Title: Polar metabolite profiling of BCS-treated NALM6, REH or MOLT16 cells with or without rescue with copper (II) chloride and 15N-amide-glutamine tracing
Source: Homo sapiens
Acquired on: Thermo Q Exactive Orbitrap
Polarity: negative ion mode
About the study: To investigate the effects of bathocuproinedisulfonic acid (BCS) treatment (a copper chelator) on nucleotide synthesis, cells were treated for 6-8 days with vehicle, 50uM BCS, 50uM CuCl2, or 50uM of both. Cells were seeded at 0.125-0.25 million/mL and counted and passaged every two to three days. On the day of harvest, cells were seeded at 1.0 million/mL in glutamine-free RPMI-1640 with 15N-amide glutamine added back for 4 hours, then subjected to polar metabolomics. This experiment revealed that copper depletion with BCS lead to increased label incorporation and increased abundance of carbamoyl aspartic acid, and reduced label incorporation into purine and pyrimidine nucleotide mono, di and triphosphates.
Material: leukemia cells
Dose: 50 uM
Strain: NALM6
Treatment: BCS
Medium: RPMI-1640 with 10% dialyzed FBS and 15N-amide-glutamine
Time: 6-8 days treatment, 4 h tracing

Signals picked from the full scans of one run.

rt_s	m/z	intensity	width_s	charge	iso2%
1148	403.877	1.6e5	12	-	-
1148	586.819	1.5e5	12	-	-
1148	441.107	1.4e5	7	-	-
1149	484.851	1.4e6	26	-	-
1149	686.277	1.0e6	23	1	-
1150	442.865	1.4e6	26	-	-
1150	633.295	1.2e6	19	-	-
1150	547.829	1.0e6	25	-	-
1150	334.913	7.4e5	26	-	-
1150	123.972	6.5e5	39	-	-
1150	767.747	4.2e5	26	-	-
1150	388.888	2.6e5	5	-	-
1150	383.889	2.6e5	16	-	-
1150	188.957	2.5e5	7	-	-
1150	268.910	2.4e5	19	-	-
1150	684.108	2.1e5	10	-	-
1150	220.919	1.8e5	5	-	-
1150	399.884	1.3e5	4	-	-
1150	254.929	1.3e5	13	-	-
1151	560.817	7.9e5	20	-	-
1151	164.979	7.6e5	38	-	-
1151	162.905	5.7e5	13	-	-
1151	228.839	5.2e5	8	-	-
1151	580.814	4.7e5	17	-	-
1151	420.865	4.3e5	15	-	-
1151	803.070	4.1e5	25	-	-
1151	760.753	3.9e5	23	-	-
1151	400.651	3.0e5	12	-	-
1151	294.767	2.8e5	20	-	-
1151	266.930	2.7e5	18	-	-
1151	334.731	2.7e5	16	-	-
1151	294.882	2.5e5	16	-	-
1151	369.386	2.4e5	6	-	-
1151	122.933	2.3e5	28	-	-
1151	294.926	2.0e5	9	-	-
1151	76.200	1.9e5	10	-	-
1151	349.390	1.8e5	22	-	-
1151	293.920	1.5e5	13	-	-
1151	268.806	1.5e5	19	-	-
1151	297.914	1.3e5	7	-	-
1151	356.885	1.3e5	18	-	-
1151	440.613	1.2e5	4	-	-
1152	666.782	7.6e5	21	-	-
1152	697.106	1.4e5	6	-	-
1152	162.954	9.7e5	16	-	-
1152	683.774	4.0e5	17	-	-
1152	335.398	3.3e5	20	-	-
1152	454.853	3.0e5	16	-	-
1152	655.290	2.8e5	17	-	-
1152	646.789	2.2e5	4	-	-
1152	334.870	2.0e5	9	-	-
1152	400.911	1.6e5	4	-	-
1152	253.928	1.5e5	6	-	-
1154	150.964	3.4e5	35	-	-
1154	268.940	1.9e5	10	-	-
1154	567.831	1.7e5	7	-	-
1154	412.887	1.5e5	15	-	-
1154	230.948	1.3e5	10	-	-
1155	100.002	3.9e5	26	-	-
1155	789.738	3.2e5	16	-	-
1155	228.844	2.2e5	4	-	-
1155	386.881	2.1e5	4	-	-
1155	489.854	1.5e5	4	-	-
1157	754.418	3.5e5	12	-	-
1157	878.710	2.9e5	6	-	-
1157	294.772	2.1e5	9	-	-
1157	334.737	1.9e5	10	-	-
1157	161.953	1.7e5	6	-	-
1157	661.450	1.5e5	3	-	-
1157	347.908	1.4e5	6	-	-
1157	440.617	1.3e5	3	-	-
1157	401.086	1.3e5	6	-	-
1158	162.966	2.1e6	6	-	-
1158	124.003	5.2e5	9	-	-
1158	229.022	3.7e5	6	-	-
1158	898.207	2.7e5	10	-	-
1158	825.394	2.7e5	6	-	-
1158	295.036	2.1e5	4	-	-
1158	909.035	1.9e5	7	-	-
1158	335.056	1.6e5	6	-	-
1158	322.888	1.6e5	4	-	-
1158	228.914	1.3e5	9	-	-
1158	303.903	1.2e5	9	-	-
1160	162.955	4.9e5	13	-	-
1160	228.841	3.1e5	7	-	-
1160	306.922	2.8e5	46	-	-
1160	860.715	1.9e5	10	-	-
1160	364.880	1.2e5	3	-	-
1161	188.932	2.9e5	9	-	-
1161	719.097	2.5e5	9	3	-
1161	102.991	1.8e5	9	-	-
1161	211.954	1.3e5	6	-	-
1163	162.906	4.0e5	6	-	-
1163	257.982	3.0e5	3	-	-
1163	979.343	2.0e5	16	-	-
1163	456.940	1.3e5	6	-	-
1164	772.745	3.0e5	18	-	-
1164	845.725	1.6e5	12	-	-
1164	732.427	1.3e5	10	-	-
1165	944.355	1.6e5	9	-	-
1165	898.706	1.2e5	10	-	-
1167	200.959	2.3e5	21	-	-
1167	825.061	2.2e5	12	-	-
1167	180.959	1.7e5	21	-	-
1167	228.838	1.6e5	4	-	-
1167	866.716	1.6e5	9	-	-
1167	134.987	1.3e5	27	-	-
1168	246.930	1.8e5	25	-	-
1173	900.695	2.0e5	6	-	-
1173	865.372	1.8e5	7	-	-
1174	852.711	2.4e5	10	-	-
1174	905.692	1.9e5	9	-	-
1174	938.677	1.8e5	7	-	-
1174	794.729	1.7e5	7	-	-
1174	830.051	1.6e5	7	-	-
1174	936.014	1.3e5	7	-	-
1174	843.382	1.3e5	9	-	-
1174	808.061	1.2e5	12	-	-
1174	759.408	1.2e5	9	-	-
1174	958.674	1.2e5	12	-	-
1176	746.745	4.3e5	9	-	-
1176	726.749	3.9e5	9	1	-
1176	693.763	3.8e5	6	1	-
1176	673.767	3.7e5	9	1	-
1176	779.731	3.5e5	9	-	-
1176	640.781	3.5e5	9	1	-
1176	832.713	2.9e5	7	-	-
1176	799.727	2.6e5	9	-	-
1176	885.695	1.6e5	9	-	-
1177	620.784	3.1e5	9	1	-
1177	567.802	2.4e5	8	1	-
1177	587.798	2.0e5	9	1	-
1177	408.856	6.7e5	10	1	-
1177	840.700	6.5e5	9	1	-
1177	375.870	4.8e5	10	-	-
1177	734.736	4.0e5	9	-	-
1177	946.664	2.8e5	9	1	-
1177	754.732	2.5e5	7	-	-
1177	701.750	2.0e5	7	-	-
1177	257.982	2.0e5	3	-	-
1177	575.789	1.8e5	7	-	-
1177	807.714	1.6e5	6	-	-
1177	461.838	1.2e5	7	1	-
1178	628.772	6.0e5	9	1	5
1178	681.754	2.5e5	6	1	-
1179	355.873	5.0e5	10	1	-
1179	562.800	3.2e5	11	1	10
1179	595.786	2.5e5	6	1	-
1179	648.768	2.4e5	6	1	-
1179	787.718	1.7e5	6	-	-
1179	709.737	1.5e5	8	-	-
1180	689.741	1.8e5	6	1	-
1180	416.843	2.0e6	11	1	5
1180	350.871	1.9e6	12	1	6
1180	456.835	9.0e5	10	1	-
1180	522.807	5.5e5	10	-	-
1180	856.674	3.0e5	8	-	-
1180	363.861	2.7e5	8	1	-
1180	750.709	2.6e5	8	-	-
1180	962.639	2.1e5	8	-	-
1180	636.758	1.7e5	6	1	-
1180	717.723	1.6e5	6	-	-
1180	656.755	1.6e5	6	1	-
1180	795.705	1.5e5	6	-	-
1180	583.777	1.3e5	6	1	-
1180	697.727	1.3e5	6	1	-
1181	383.857	2.1e5	8	1	-
1181	603.773	1.4e5	6	1	-
1181	664.742	1.3e5	5	1	-
1182	538.781	4.6e5	9	1	16
1182	644.746	3.9e5	6	1	11
1182	424.830	3.5e5	7	1	-
1182	578.774	2.5e5	8	1	18
1182	371.847	1.9e5	8	1	-
1182	872.648	1.9e5	8	-	-
1182	978.613	1.5e5	6	-	-
1182	591.763	1.5e5	5	1	-
1182	611.759	1.5e5	6	1	-
1182	477.812	1.3e5	6	1	-
1182	705.714	1.2e5	6	-	-
1183	472.809	5.6e5	9	1	17
1183	284.899	1.7e5	12	-	-
1183	652.733	1.4e5	5	1	-
1183	391.844	1.2e5	5	1	-
1183	660.720	2.6e5	7	1	16
1183	766.683	1.9e5	8	-	-
1183	888.622	1.4e5	8	-	-
1184	432.816	1.2e6	9	1	11
1184	594.748	1.7e5	11	-	-
1184	607.737	1.2e5	6	1	-
1185	366.845	1.3e6	12	-	-
1185	554.755	3.2e5	11	1	30
1185	440.803	2.0e5	8	1	-
1185	782.658	1.4e5	9	-	-
1185	493.786	1.3e5	8	1	-
1185	904.597	1.2e5	9	-	-
1186	488.783	4.8e5	10	-	-
1186	676.693	2.0e5	8	1	27
1186	610.722	1.3e5	11	-	-
1186	448.791	9.0e5	14	-	-
1186	368.842	1.7e5	12	-	-
1188	570.729	3.2e5	12	1	29
1188	450.788	1.9e5	12	-	-
1188	82.975	1.3e5	6	-	-
1188	814.605	1.2e5	9	-	-
1189	692.667	1.7e5	9	-	-
1195	118.959	6.9e5	15	-	-
